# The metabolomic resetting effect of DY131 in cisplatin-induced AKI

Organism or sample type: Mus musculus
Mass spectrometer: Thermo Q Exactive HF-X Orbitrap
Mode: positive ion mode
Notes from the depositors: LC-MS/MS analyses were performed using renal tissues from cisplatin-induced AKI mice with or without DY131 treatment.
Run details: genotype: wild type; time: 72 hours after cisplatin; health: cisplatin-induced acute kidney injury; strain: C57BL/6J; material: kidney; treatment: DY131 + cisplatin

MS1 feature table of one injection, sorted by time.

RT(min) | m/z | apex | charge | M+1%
11.03 | 182.1 | 3.7e4 | - | -
11.03 | 160.9 | 2.6e4 | - | -
11.03 | 251.0 | 1.2e4 | - | -
11.03 | 72.1 | 8.8e3 | - | -
11.04 | 258.1 | 2.8e4 | - | -
11.04 | 684.2 | 9.8e3 | - | -
11.04 | 211.1 | 9.4e3 | - | -
11.04 | 506.2 | 6.4e3 | - | -
11.06 | 187.1 | 5.5e4 | - | -
11.06 | 238.2 | 2.6e4 | - | -
11.06 | 184.1 | 1.3e4 | - | -
11.06 | 524.4 | 1.1e4 | - | -
11.06 | 381.2 | 7.7e3 | - | -
11.06 | 279.2 | 7.2e3 | - | -
11.06 | 251.2 | 5.5e3 | - | -
11.09 | 201.1 | 1.5e4 | - | -
11.09 | 231.0 | 1.2e4 | - | -
11.09 | 196.2 | 8.4e3 | - | -
11.09 | 235.2 | 7.1e3 | - | -
11.11 | 104.1 | 3.8e5 | 1 | 5
11.11 | 182.1 | 4.0e4 | - | -
11.11 | 112.9 | 1.8e4 | - | -
11.11 | 225.2 | 1.8e4 | - | -
11.11 | 761.6 | 7.5e3 | - | -
11.11 | 284.1 | 6.4e3 | - | -
11.11 | 344.1 | 6.4e3 | - | -
11.12 | 408.2 | 1.6e4 | - | -
11.12 | 223.1 | 9.1e3 | - | -
11.12 | 75.1 | 7.6e3 | - | -
11.14 | 142.1 | 8.0e4 | - | -
11.14 | 95.1 | 4.9e4 | - | -
11.14 | 224.2 | 1.8e4 | - | -
11.14 | 198.2 | 1.2e4 | - | -
11.14 | 812.5 | 7.7e3 | - | -
11.14 | 217.1 | 7.5e3 | - | -
11.15 | 167.1 | 7.8e4 | - | -
11.15 | 496.3 | 1.4e4 | - | -
11.15 | 186.1 | 9.7e3 | - | -
11.15 | 417.2 | 8.0e3 | - | -
11.17 | 137.0 | 3.1e5 | - | -
11.17 | 208.2 | 2.1e5 | - | -
11.17 | 113.1 | 4.6e4 | - | -
11.17 | 141.1 | 4.0e4 | - | -
11.17 | 758.6 | 1.9e4 | 1 | 73
11.17 | 241.1 | 1.4e4 | - | -
11.17 | 161.1 | 1.3e4 | - | -
11.17 | 703.5 | 1.1e4 | - | -
11.17 | 229.1 | 9.3e3 | - | -
11.17 | 278.1 | 8.1e3 | - | -
11.17 | 145.1 | 7.7e3 | - | -
11.17 | 216.1 | 7.1e3 | - | -
11.17 | 329.2 | 5.5e3 | - | -
11.19 | 194.2 | 1.2e5 | - | -
11.19 | 236.1 | 2.9e4 | - | -
11.19 | 334.1 | 8.1e3 | - | -
11.19 | 232.1 | 5.5e3 | - | -
11.20 | 97.1 | 1.1e5 | - | -
11.20 | 163.1 | 2.1e4 | - | -
11.20 | 192.1 | 7.4e3 | - | -
11.20 | 810.6 | 7.3e3 | - | -
11.20 | 766.5 | 6.2e3 | - | -
11.22 | 105.0 | 2.7e4 | - | -
11.22 | 224.2 | 2.1e4 | - | -
11.22 | 782.6 | 1.9e4 | - | -
11.22 | 184.1 | 1.4e4 | - | -
11.22 | 197.1 | 9.8e3 | - | -
11.22 | 260.2 | 7.9e3 | - | -
11.22 | 352.3 | 7.7e3 | - | -
11.22 | 818.6 | 5.5e3 | - | -
11.22 | 281.1 | 4.7e3 | - | -
11.23 | 208.2 | 2.0e5 | - | -
11.23 | 226.2 | 1.4e5 | - | -
11.23 | 95.1 | 4.4e4 | - | -
11.23 | 182.1 | 3.9e4 | - | -
11.23 | 189.1 | 1.0e4 | - | -
11.25 | 113.1 | 5.4e4 | - | -
11.25 | 213.2 | 1.8e4 | - | -
11.26 | 155.1 | 2.8e4 | - | -
11.26 | 165.0 | 2.8e4 | - | -
11.26 | 432.2 | 1.1e4 | - | -
11.26 | 314.2 | 8.2e3 | - | -
11.26 | 786.6 | 7.5e3 | - | -
11.28 | 187.1 | 5.9e4 | - | -
11.30 | 792.6 | 2.6e4 | - | -
11.30 | 433.3 | 6.5e3 | - | -
11.31 | 137.0 | 3.0e5 | - | -
11.31 | 85.1 | 2.5e4 | - | -
11.31 | 257.3 | 1.4e4 | - | -
11.31 | 197.1 | 1.3e4 | - | -
11.33 | 703.6 | 1.2e4 | - | -
11.33 | 381.2 | 7.7e3 | - | -
11.34 | 91.1 | 1.9e4 | - | -
11.34 | 198.2 | 1.7e4 | - | -
11.36 | 269.1 | 2.6e4 | - | -
11.37 | 194.2 | 1.3e5 | - | -
11.37 | 243.1 | 4.5e4 | - | -
11.37 | 236.1 | 2.7e4 | - | -
11.37 | 225.2 | 2.0e4 | - | -
11.37 | 783.6 | 1.2e4 | - | -
11.37 | 216.1 | 8.2e3 | - | -
11.37 | 240.0 | 7.4e3 | - | -
11.37 | 284.1 | 7.2e3 | - | -
11.37 | 220.2 | 7.1e3 | - | -
11.39 | 137.0 | 3.1e5 | - | -
11.39 | 295.1 | 9.4e3 | - | -
11.39 | 786.6 | 8.5e3 | - | -
11.39 | 204.1 | 8.4e3 | - | -
11.39 | 203.0 | 7.3e3 | - | -
11.39 | 298.2 | 5.4e3 | - | -
11.41 | 257.3 | 1.2e4 | - | -
11.41 | 241.1 | 1.2e4 | - | -
11.41 | 524.4 | 9.1e3 | - | -
11.42 | 236.1 | 2.8e4 | - | -
11.42 | 223.1 | 8.2e3 | - | -
11.42 | 307.1 | 8.0e3 | - | -
11.42 | 296.2 | 7.7e3 | - | -
11.44 | 192.1 | 6.8e3 | - | -
11.44 | 282.2 | 5.9e3 | - | -
11.45 | 80.0 | 4.0e4 | - | -
11.45 | 806.6 | 2.8e4 | - | -
11.45 | 758.6 | 2.1e4 | - | -
11.45 | 241.1 | 1.2e4 | - | -
11.45 | 279.2 | 7.9e3 | - | -
11.45 | 203.1 | 6.3e3 | - | -
11.47 | 223.1 | 7.8e3 | - | -
11.49 | 254.1 | 8.6e3 | - | -
11.49 | 768.6 | 7.3e3 | - | -
11.49 | 240.9 | 6.9e3 | - | -
11.50 | 137.0 | 2.9e5 | - | -
11.52 | 212.2 | 1.4e5 | - | -
11.52 | 187.1 | 5.6e4 | - | -
11.52 | 236.1 | 2.3e4 | - | -
11.52 | 81.0 | 1.2e4 | - | -
11.52 | 783.6 | 1.0e4 | - | -
11.52 | 352.3 | 9.3e3 | - | -
11.52 | 365.1 | 7.7e3 | - | -
11.53 | 197.1 | 1.3e4 | - | -
11.53 | 72.1 | 6.7e3 | - | -
11.53 | 703.6 | 6.0e3 | - | -
11.58 | 169.1 | 2.0e5 | - | -
11.58 | 288.3 | 1.9e5 | - | -
11.58 | 226.2 | 1.1e5 | - | -
11.58 | 85.1 | 2.9e4 | - | -
11.58 | 432.2 | 9.3e3 | - | -
11.58 | 251.1 | 8.1e3 | - | -
11.60 | 236.1 | 3.0e4 | - | -
11.60 | 204.1 | 9.8e3 | - | -
11.61 | 208.2 | 1.9e5 | - | -
11.61 | 265.0 | 8.0e3 | - | -
11.63 | 198.1 | 1.2e4 | - | -
11.64 | 182.1 | 3.0e4 | - | -
11.64 | 213.2 | 1.8e4 | - | -
11.64 | 221.1 | 5.9e3 | - | -
11.66 | 85.1 | 2.7e4 | - | -
11.67 | 208.2 | 1.9e5 | - | -
11.67 | 288.3 | 1.9e5 | - | -
11.67 | 256.3 | 7.9e4 | 1 | 21
11.67 | 75.1 | 1.1e4 | - | -
11.67 | 298.3 | 7.4e3 | - | -
11.67 | 439.2 | 7.2e3 | - | -
11.67 | 76.0 | 5.2e3 | - | -
11.69 | 169.1 | 2.2e5 | - | -
11.69 | 187.1 | 6.1e4 | - | -
11.69 | 200.1 | 1.3e4 | - | -
11.69 | 234.0 | 8.2e3 | - | -
11.69 | 329.2 | 7.4e3 | - | -
11.69 | 351.2 | 6.8e3 | - | -
11.69 | 347.1 | 5.7e3 | - | -
11.71 | 734.6 | 6.1e3 | - | -
11.72 | 159.1 | 2.2e4 | - | -
11.72 | 758.2 | 8.1e3 | - | -
11.72 | 175.1 | 5.8e3 | - | -
11.74 | 225.2 | 1.3e4 | - | -
11.74 | 496.3 | 9.5e3 | - | -
11.74 | 279.2 | 7.6e3 | - | -
11.74 | 759.6 | 6.5e3 | - | -
11.75 | 113.1 | 5.5e4 | - | -
11.77 | 106.1 | 3.0e4 | - | -
11.77 | 182.1 | 2.9e4 | - | -
11.79 | 208.2 | 1.9e5 | - | -
11.79 | 386.1 | 7.3e3 | - | -
11.79 | 192.1 | 6.3e3 | - | -
11.79 | 254.2 | 5.8e3 | - | -
11.82 | 359.1 | 7.8e3 | - | -
11.82 | 196.2 | 7.5e3 | - | -
11.83 | 113.1 | 5.0e4 | - | -
11.85 | 235.2 | 5.7e3 | - | -
11.85 | 282.2 | 5.6e3 | - | -
11.88 | 137.0 | 2.0e5 | - | -
11.90 | 232.2 | 6.0e3 | - | -
11.91 | 148.0 | 1.4e4 | - | -
11.93 | 169.1 | 1.9e5 | - | -
11.93 | 85.1 | 3.5e4 | - | -
